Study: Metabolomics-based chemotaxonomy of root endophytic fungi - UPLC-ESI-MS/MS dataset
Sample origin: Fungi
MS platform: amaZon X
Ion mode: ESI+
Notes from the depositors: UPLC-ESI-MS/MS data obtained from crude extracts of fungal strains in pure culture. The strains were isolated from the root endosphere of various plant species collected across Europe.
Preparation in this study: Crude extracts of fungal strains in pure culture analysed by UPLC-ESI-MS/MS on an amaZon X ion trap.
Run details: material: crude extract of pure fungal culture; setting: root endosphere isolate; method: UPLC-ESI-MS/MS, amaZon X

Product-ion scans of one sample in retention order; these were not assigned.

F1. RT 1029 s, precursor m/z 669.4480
228.988   0.979, 486.834   0.603, 487.124   0.580, 536.304   0.701, 584.776   0.618, 586.117   0.840, 589.336   0.723, 598.773   1.000, 609.341   0.663, 667.526   0.542

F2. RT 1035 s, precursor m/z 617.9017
339.063   0.795, 360.239   0.431, 361.083   1.000, 411.122   0.336, 450.991   0.391, 482.522   0.329, 533.608   0.525, 534.531   0.347, 535.015   0.462, 535.713   0.545

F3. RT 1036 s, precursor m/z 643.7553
287.907   0.571, 303.024   0.316, 361.020   1.000, 560.591   0.363, 560.910   0.417, 561.905   0.324, 614.678   0.331, 620.146   0.431, 624.573   0.458, 641.272   0.469

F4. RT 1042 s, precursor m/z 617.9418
311.209   0.621, 361.007   0.476, 499.116   0.512, 535.087   1.000, 572.647   0.834, 576.209   0.507, 588.556   0.506, 594.835   0.544, 600.404   0.640, 613.074   0.609

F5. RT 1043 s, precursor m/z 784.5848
336.972   0.551, 579.772   0.377, 619.097   0.449, 636.056   0.875, 699.741   0.596, 701.420   0.596, 702.898   1.000, 765.431   0.342, 767.680   0.541, 771.617   0.436

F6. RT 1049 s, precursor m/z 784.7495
226.866   0.422, 526.772   0.701, 549.303   0.471, 600.117   0.577, 701.009   0.417, 701.492   1.000, 719.866   0.559, 723.303   0.423, 742.990   0.460, 743.307   0.596

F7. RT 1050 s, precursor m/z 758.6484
574.783   0.485, 586.178   0.365, 617.512   0.446, 618.455   0.384, 685.398   0.359, 695.244   0.457, 738.459   1.000, 739.464   0.462, 739.697   0.649, 740.059   0.413

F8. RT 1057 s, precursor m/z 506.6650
268.201   1.000, 269.228   0.206, 340.990   0.113, 341.969   0.214, 342.943   0.094, 344.050   0.106, 366.110   0.076, 408.116   0.081, 423.941   0.240, 450.262   0.109

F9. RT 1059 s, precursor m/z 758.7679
452.228   0.861, 491.240   0.412, 500.209   0.550, 597.865   0.427, 633.306   0.464, 669.115   0.513, 676.991   0.446, 697.886   0.348, 713.522   1.000, 738.591   0.622

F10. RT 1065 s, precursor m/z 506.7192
139.928   0.121, 227.019   0.220, 256.092   0.133, 266.243   0.176, 268.093   1.000, 269.203   0.131, 342.019   0.176, 344.039   0.125, 424.125   0.131, 464.807   0.138

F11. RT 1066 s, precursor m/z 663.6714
298.709   0.098, 495.023   0.166, 495.249   0.126, 496.116   0.252, 551.237   0.881, 552.163   0.286, 607.279   1.000, 607.515   0.142, 608.357   0.444, 616.868   0.073

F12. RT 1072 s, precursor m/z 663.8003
334.709   0.152, 484.181   0.118, 496.063   0.125, 551.235   1.000, 552.284   0.308, 581.056   0.123, 607.253   0.838, 607.529   0.182, 608.417   0.296, 618.533   0.126

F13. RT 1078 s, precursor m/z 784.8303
331.992   0.623, 510.697   0.566, 576.086   0.860, 600.179   0.944, 616.741   0.620, 672.607   0.724, 700.578   1.000, 701.680   0.984, 737.115   0.645, 747.960   0.807

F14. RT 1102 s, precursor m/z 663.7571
311.255   0.139, 334.028   0.233, 335.226   0.092, 349.116   0.118, 495.032   0.235, 551.236   0.672, 551.960   0.134, 552.181   0.166, 607.316   1.000, 608.223   0.163

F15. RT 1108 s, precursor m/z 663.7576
311.109   0.155, 333.928   0.107, 489.897   0.115, 495.010   0.135, 496.157   0.128, 551.255   0.810, 552.148   0.129, 607.294   1.000, 608.285   0.231, 648.420   0.084

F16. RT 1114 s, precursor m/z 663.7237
335.053   0.118, 495.031   0.231, 496.134   0.132, 551.197   1.000, 552.108   0.320, 561.776   0.163, 604.991   0.151, 607.267   0.520, 608.184   0.398, 645.035   0.191

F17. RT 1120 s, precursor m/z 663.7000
332.001   0.091, 333.998   0.129, 495.095   0.280, 551.085   0.281, 551.294   0.362, 552.175   0.205, 565.022   0.081, 588.131   0.104, 607.330   1.000, 608.118   0.080

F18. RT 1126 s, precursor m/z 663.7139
311.007   0.115, 334.039   0.103, 335.960   0.121, 495.150   0.307, 551.194   0.678, 552.206   0.312, 559.084   0.120, 590.174   0.123, 607.370   1.000, 608.265   0.243
